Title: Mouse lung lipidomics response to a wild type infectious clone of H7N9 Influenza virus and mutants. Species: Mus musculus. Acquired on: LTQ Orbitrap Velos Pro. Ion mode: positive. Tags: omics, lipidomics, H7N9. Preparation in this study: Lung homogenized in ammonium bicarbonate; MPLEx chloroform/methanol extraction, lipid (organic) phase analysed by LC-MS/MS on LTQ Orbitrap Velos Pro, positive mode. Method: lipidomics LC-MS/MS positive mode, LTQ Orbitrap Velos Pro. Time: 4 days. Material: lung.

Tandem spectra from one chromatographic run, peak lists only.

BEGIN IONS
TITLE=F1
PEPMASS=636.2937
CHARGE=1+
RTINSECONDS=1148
184.0151 26
433.1288 100
434.0840 4
537.1586 9
573.4119 3
581.3383 10
591.6169 4
617.7103 5
618.4478 14
619.4130 4
END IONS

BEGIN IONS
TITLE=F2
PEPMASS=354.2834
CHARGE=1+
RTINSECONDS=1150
103.0818 100
175.0567 70
267.0115 10
309.2040 5
336.1736 10
337.2002 38
END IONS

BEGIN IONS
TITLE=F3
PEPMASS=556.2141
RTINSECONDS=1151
229.2015 6
251.2401 6
257.0330 4
283.2949 7
311.3226 5
323.2960 4
362.4207 5
367.3459 4
371.2675 6
415.4227 31
426.4259 8
433.4753 5
435.2854 7
437.3548 7
440.3018 4
447.1272 4
451.4582 9
457.4354 5
467.3082 6
475.3970 20
478.4156 6
480.0955 4
482.3314 7
493.4218 31
494.2674 5
496.3535 12
497.3285 6
498.4789 12
510.4360 6
511.4283 29
512.2617 6
520.3602 8
537.4383 10
538.3663 100
539.3708 79
547.0663 5
END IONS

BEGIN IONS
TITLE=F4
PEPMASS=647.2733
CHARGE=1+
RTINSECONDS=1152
177.0944 8
184.0860 24
267.2151 10
343.2483 22
373.2574 8
387.2741 8
402.4961 8
445.4477 9
447.3166 9
461.3975 16
504.2557 13
507.2646 8
517.3395 14
523.4071 7
543.0570 11
546.9378 13
548.4694 12
549.4677 13
552.6511 18
555.3452 15
562.3542 9
566.6600 8
571.4585 14
583.4561 9
584.4349 26
587.3342 26
588.6249 20
589.4056 20
602.4030 30
603.4608 17
611.6012 23
612.5889 10
617.4802 9
628.4604 19
629.5009 100
630.4097 21
END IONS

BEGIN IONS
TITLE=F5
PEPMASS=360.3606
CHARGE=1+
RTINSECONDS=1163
119.0389 68
240.2172 100
240.8288 4
242.2495 27
297.0692 4
315.1344 12
342.2532 4
343.2172 4
END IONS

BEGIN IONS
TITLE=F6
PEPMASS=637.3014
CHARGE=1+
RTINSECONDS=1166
184.0721 9
337.0215 7
338.0256 3
393.0844 12
394.0879 9
470.1175 4
525.1764 17
526.1801 38
581.2391 25
582.2423 100
END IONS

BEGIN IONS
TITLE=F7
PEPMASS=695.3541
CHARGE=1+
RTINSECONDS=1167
184.0720 100
185.0760 14
195.0342 8
320.1154 6
451.4619 5
459.9454 5
610.3188 61
687.0889 5
END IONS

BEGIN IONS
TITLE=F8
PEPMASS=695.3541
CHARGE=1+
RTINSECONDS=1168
183.9766 62
185.0253 10
293.1183 8
321.1587 8
363.3354 13
445.1310 10
510.5122 23
525.9577 9
549.6584 13
551.5077 10
552.6243 9
554.6572 9
559.5967 17
574.2821 13
592.5927 8
597.5916 32
610.4536 89
616.5255 8
619.3998 10
621.5170 12
631.5639 14
632.5194 17
634.0128 8
635.5108 23
637.4498 9
639.1008 13
645.6224 10
650.1887 23
651.4647 11
652.5056 9
660.4155 7
662.5510 42
663.5183 23
676.6066 22
677.4541 100
678.4243 23
END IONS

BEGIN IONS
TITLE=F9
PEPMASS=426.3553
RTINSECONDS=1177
144.0070 4
157.1508 9
171.0997 3
181.2039 6
191.1248 4
213.2357 6
241.1793 13
247.3124 14
255.2055 14
265.2722 24
267.2838 3
283.2887 18
284.2528 4
295.3055 4
297.2844 24
311.2012 20
325.3633 6
326.2326 4
329.2349 5
345.1798 8
352.3301 4
363.3983 17
366.2309 8
367.2973 100
368.2961 14
370.3636 4
381.4001 89
390.3505 5
391.4746 5
408.3529 38
409.3365 28
410.7057 5
END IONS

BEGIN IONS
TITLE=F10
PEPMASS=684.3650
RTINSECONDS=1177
117.1349 5
122.1197 4
149.0434 10
160.0250 5
167.0769 5
221.0829 25
225.0415 17
237.0335 5
239.0936 20
271.0486 5
281.0502 11
285.0073 13
299.0611 15
315.8693 5
319.1961 5
341.0162 63
355.0677 60
359.0260 72
400.9747 5
429.0862 76
444.4480 5
475.0015 6
546.2371 5
582.2397 26
583.2441 88
638.3129 8
639.3065 100
649.3063 5
END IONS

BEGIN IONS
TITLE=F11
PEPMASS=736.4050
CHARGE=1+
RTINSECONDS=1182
183.9974 71
185.0744 16
186.1873 4
379.4415 4
529.4446 4
539.1989 4
551.5790 54
595.8855 4
601.6146 4
607.3732 3
637.4382 100
638.6069 11
646.5251 4
649.6638 5
655.5835 3
657.2333 4
661.5062 3
666.2963 4
670.9824 3
673.4764 5
677.3014 6
678.5037 10
692.6149 8
695.4486 5
700.4852 6
717.6307 6
718.7549 38
719.5917 21
END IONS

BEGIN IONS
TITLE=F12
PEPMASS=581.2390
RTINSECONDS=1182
147.1164 4
239.0461 4
295.1085 2
337.0229 18
393.0852 32
394.0887 4
469.1160 16
470.1192 3
525.1782 78
526.1822 17
581.2406 100
END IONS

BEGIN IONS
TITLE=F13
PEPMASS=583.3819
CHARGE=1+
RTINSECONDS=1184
147.1160 6
148.1193 5
219.1730 75
239.0456 4
240.0498 4
337.0220 15
338.0254 22
339.0268 19
393.0843 12
394.0878 29
395.0894 31
470.1183 9
471.1206 24
525.1653 4
526.1808 23
527.1829 100
END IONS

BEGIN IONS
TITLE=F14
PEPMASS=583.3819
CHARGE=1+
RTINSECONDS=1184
219.1522 100
525.2596 4
526.2435 35
527.2123 97
527.9611 5
END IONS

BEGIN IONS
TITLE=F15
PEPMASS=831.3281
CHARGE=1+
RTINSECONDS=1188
116.9674 39
141.9801 3
184.0721 28
195.0347 100
240.7910 3
334.2302 4
348.7354 3
469.0828 5
525.1537 13
581.2206 5
610.6127 4
802.0291 3
END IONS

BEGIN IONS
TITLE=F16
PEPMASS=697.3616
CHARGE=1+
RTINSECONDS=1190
325.1523 4
512.5467 8
599.6744 12
616.7057 3
636.3865 4
637.4470 100
638.3099 10
679.5592 9
680.4720 4
END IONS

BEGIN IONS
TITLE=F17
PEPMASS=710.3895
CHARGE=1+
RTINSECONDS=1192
184.0555 11
265.2122 8
359.3742 9
454.2932 6
462.4337 8
468.4638 7
524.5245 11
525.6030 38
546.4693 9
569.4851 21
570.5845 14
580.5938 13
589.4097 10
612.5905 16
620.4011 7
622.7377 7
623.5648 7
629.5355 21
634.6638 7
637.3092 63
638.3604 14
646.5654 10
647.4991 31
650.6617 10
651.5264 15
652.5398 31
654.3713 7
664.6835 10
665.5990 7
668.5594 10
669.3293 9
674.3605 17
675.5446 13
678.4510 18
692.3685 100
693.4430 36
END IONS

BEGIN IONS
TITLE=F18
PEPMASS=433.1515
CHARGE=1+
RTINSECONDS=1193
215.1234 6
222.9654 5
244.9362 5
271.1732 13
279.0762 23
320.9324 22
322.8722 4
335.1412 100
377.0432 74
END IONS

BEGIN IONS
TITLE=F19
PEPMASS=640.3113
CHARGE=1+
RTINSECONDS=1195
338.0263 4
339.0262 7
340.0289 3
394.0876 7
395.0880 15
396.0917 8
471.1184 5
472.1233 5
525.1563 3
526.1805 6
527.1826 24
528.1854 43
583.2452 30
584.2476 100
640.3066 9
END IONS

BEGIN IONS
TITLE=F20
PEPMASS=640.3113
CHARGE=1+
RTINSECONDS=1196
582.4168 20
583.3148 100
584.2301 75
585.0300 4
END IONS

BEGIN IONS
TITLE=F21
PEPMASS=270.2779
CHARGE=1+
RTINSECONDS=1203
158.1165 100
210.1867 3
234.2680 11
235.2173 6
252.2161 61
253.2610 27
END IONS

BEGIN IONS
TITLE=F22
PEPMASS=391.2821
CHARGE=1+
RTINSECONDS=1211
113.0741 35
148.8979 90
166.9596 23
251.0099 13
260.9827 29
279.0978 100
373.3059 10
END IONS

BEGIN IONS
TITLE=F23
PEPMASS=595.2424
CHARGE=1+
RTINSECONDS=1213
169.0818 6
184.1081 9
186.0337 7
195.1430 7
237.2957 7
251.2327 7
276.3076 7
294.1134 6
295.3050 6
349.3073 5
383.2827 6
391.7964 7
403.3174 7
405.3620 5
439.4402 7
454.4767 15
457.5503 8
463.5374 18
465.0591 5
483.3231 5
488.0687 15
492.5491 12
493.4438 37
494.4629 7
509.9293 6
519.4834 11
534.4872 8
535.4387 39
536.4971 5
537.3812 25
539.3554 9
549.4880 21
550.5203 19
559.3059 7
577.3576 100
578.5670 6
END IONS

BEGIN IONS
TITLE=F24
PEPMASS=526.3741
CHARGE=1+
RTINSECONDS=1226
104.1064 6
184.0722 100
185.0759 37
186.0766 26
199.1316 12
283.2615 16
470.1176 10
508.3644 3
END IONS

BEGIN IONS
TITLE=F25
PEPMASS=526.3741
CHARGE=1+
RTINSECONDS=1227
183.9958 59
184.9991 27
186.0056 17
199.0622 4
283.2944 11
341.3009 5
463.3176 9
470.2137 12
481.3509 7
506.4349 5
508.3732 100
509.4374 12
END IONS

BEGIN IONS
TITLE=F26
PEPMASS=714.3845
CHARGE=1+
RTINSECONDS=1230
181.0248 4
283.1076 5
313.1182 11
369.1806 54
557.2028 31
613.2651 100
669.3275 96
END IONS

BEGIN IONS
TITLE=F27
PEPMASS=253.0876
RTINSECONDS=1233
123.0892 4
135.1599 4
151.0727 4
155.0067 3
165.1002 5
169.0956 4
175.1103 4
176.9958 3
193.0900 20
195.0022 50
195.8688 6
197.0428 10
207.1154 13
210.9794 74
217.1875 25
235.1515 100
236.2309 5
END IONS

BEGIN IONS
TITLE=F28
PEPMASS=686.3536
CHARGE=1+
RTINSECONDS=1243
100.1117 5
104.1062 5
133.0847 3
146.9805 9
149.0440 17
182.9599 4
184.0720 100
221.0835 11
223.0813 4
225.0418 12
239.0923 7
281.0486 5
285.0081 7
286.2431 3
341.0152 17
342.0168 8
343.0143 18
355.0663 13
356.0681 6
357.0652 19
359.0260 21
360.0253 11
361.0225 23
402.9767 3
429.0847 6
431.0834 7
487.2755 22
546.3439 6
566.2037 3
END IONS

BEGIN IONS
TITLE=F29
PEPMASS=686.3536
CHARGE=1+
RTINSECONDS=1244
183.9903 20
221.1481 4
281.0681 3
283.0356 4
341.0020 10
342.0572 6
343.0557 6
355.0792 17
356.1274 13
357.0638 13
358.1215 3
371.2086 5
405.3786 3
429.0577 36
430.1692 44
431.1112 100
432.1596 8
445.2582 4
459.5342 4
526.2714 3
545.4410 9
546.4471 37
547.3041 4
563.5177 3
571.7385 3
588.5410 6
623.6425 6
628.5011 9
641.5446 7
643.4812 3
651.5565 4
663.8164 3
668.5060 26
669.4916 71
END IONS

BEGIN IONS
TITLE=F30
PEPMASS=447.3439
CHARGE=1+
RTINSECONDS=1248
85.1220 24
99.0940 12
141.0670 68
149.0356 9
287.9327 5
289.0976 100
293.2983 4
307.2159 38
341.0281 4
343.1024 6
384.2683 5
387.3040 9
389.2422 4
391.1777 6
402.4631 8
403.4185 3
411.3068 6
429.3487 28
430.4088 8
431.0885 65
END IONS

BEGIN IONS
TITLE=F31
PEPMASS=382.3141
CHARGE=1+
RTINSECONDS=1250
103.0501 100
175.0825 58
222.1251 3
289.3017 4
290.3093 14
322.2480 5
323.2527 5
324.2815 4
336.3329 3
337.3661 43
338.3838 6
346.3898 5
352.4085 3
364.2899 51
365.3142 12
END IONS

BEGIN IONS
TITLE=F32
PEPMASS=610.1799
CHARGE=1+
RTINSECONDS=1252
149.0440 16
167.0542 4
184.0721 59
185.0757 10
221.0829 27
239.0937 12
266.9974 5
281.0496 16
285.0080 29
299.0602 19
344.9746 5
355.0678 100
400.9822 12
415.0340 8
418.9932 7
END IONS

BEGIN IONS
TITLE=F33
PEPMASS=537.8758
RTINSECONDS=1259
185.1083 28
199.1120 6
256.1954 7
281.0801 5
282.0895 5
391.4104 100
392.3959 26
393.4021 11
462.4854 20
463.4651 6
477.8546 3
478.9729 5
504.2016 7
505.2177 10
519.6671 8
520.2737 18
521.2096 23
END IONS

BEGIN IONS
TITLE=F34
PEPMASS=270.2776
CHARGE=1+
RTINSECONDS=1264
138.0792 8
151.0318 3
158.0971 65
185.0169 5
192.1082 4
200.1722 4
207.0605 6
210.1487 10
212.0285 3
214.2581 6
224.2570 11
225.2196 5
228.0714 5
229.0806 4
234.1827 12
235.1696 12
238.2136 4
240.1958 3
252.1449 100
253.1851 70
254.9987 3
END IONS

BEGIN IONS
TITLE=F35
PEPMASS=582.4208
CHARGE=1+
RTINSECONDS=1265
284.0831 4
433.1898 3
441.4842 6
501.5102 5
506.3742 3
519.4628 16
521.4432 3
522.5120 3
523.4277 5
524.4259 73
525.2232 20
526.2070 100
527.2600 16
537.5076 16
564.4370 23
565.4965 13
END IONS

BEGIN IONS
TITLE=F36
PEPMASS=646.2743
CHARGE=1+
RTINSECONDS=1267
184.0070 9
226.0233 67
288.9832 8
305.9331 34
313.3657 4
344.1560 4
345.9934 14
361.3679 6
389.1951 32
390.2039 10
483.4815 4
505.4255 10
506.3558 79
507.3853 12
516.5944 5
525.1610 9
526.0182 5
540.2361 4
543.4379 5
544.4020 6
551.3145 3
569.2574 4
583.4181 7
586.3574 10
587.4119 4
588.2560 9
593.3474 6
601.4805 5
602.4318 74
603.3869 6
611.4473 6
616.5157 4
628.2277 100
629.2518 21
637.2522 66
638.0079 13
END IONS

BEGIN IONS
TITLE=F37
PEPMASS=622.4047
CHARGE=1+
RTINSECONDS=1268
184.0385 100
481.3809 9
506.4294 3
562.3967 13
563.3615 5
564.3824 3
566.3829 3
577.4762 18
578.5232 38
604.3132 11
605.2728 5
END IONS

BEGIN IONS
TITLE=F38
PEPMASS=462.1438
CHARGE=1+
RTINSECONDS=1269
399.1638 8
417.4084 4
443.2634 7
444.4780 22
445.1216 100
END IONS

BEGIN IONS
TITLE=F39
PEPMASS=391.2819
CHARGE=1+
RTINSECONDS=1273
113.0973 39
148.9522 100
166.9542 23
195.1469 5
251.0499 3
261.0523 25
279.1063 98
322.2887 9
373.2685 12
END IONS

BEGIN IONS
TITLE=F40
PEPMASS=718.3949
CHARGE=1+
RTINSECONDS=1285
171.1975 5
184.0993 41
236.0995 5
392.4278 5
474.3347 5
514.4668 5
524.5283 100
533.5413 52
546.4008 9
548.3429 5
562.3957 10
575.7184 12
576.6095 9
577.6650 39
603.6805 5
604.4148 9
615.2360 13
620.6252 44
629.2012 9
636.5492 6
637.3667 6
644.4581 6
655.6383 5
658.4030 12
659.4529 25
660.7825 7
667.3647 8
668.4158 9
672.4775 9
674.4336 14
682.5310 19
683.5433 7
687.2688 6
699.8245 5
700.5660 57
701.4615 5
END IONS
